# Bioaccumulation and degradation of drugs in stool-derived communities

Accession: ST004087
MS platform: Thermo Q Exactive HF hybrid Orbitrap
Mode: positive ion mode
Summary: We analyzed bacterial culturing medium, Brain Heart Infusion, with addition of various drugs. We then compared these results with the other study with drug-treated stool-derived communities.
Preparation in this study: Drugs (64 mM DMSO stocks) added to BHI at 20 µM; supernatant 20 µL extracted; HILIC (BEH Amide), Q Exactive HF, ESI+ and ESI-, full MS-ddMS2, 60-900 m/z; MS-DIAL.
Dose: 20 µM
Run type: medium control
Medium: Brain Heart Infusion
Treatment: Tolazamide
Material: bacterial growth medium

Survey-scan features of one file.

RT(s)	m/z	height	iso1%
50	267.132	4.8e5	-
50	270.017	3.4e5	-
50	387.088	3.4e5	-
51	197.111	2.8e6	-
51	344.218	2.6e6	20
51	299.033	1.6e6	12
51	113.035	1.0e6	-
51	340.059	8.6e5	-
51	328.177	6.8e5	-
51	143.082	6.5e5	-
51	187.108	6.3e5	-
51	279.134	5.9e5	-
51	179.079	4.1e5	-
51	536.106	3.9e5	-
51	249.006	3.5e5	-
51	79.034	1.2e6	-
51	192.077	6.7e5	-
51	255.170	5.9e5	-
51	115.087	1.8e6	-
51	192.069	1.1e6	-
51	326.043	1.0e6	-
51	480.155	9.9e5	25
51	305.113	5.0e5	-
51	252.084	3.7e5	-
51	228.147	3.6e5	-
51	510.184	3.3e5	-
52	285.017	1.3e6	-
52	268.166	1.3e6	-
52	79.035	1.1e6	-
52	466.141	1.0e6	27
52	254.150	8.0e5	-
52	280.038	5.5e5	-
52	337.140	4.9e5	-
52	239.103	4.5e5	-
52	285.144	4.2e5	-
52	477.244	1.5e6	26
52	266.090	9.2e5	-
52	214.095	3.9e5	-
52	467.287	3.2e5	-
53	116.144	1.5e6	-
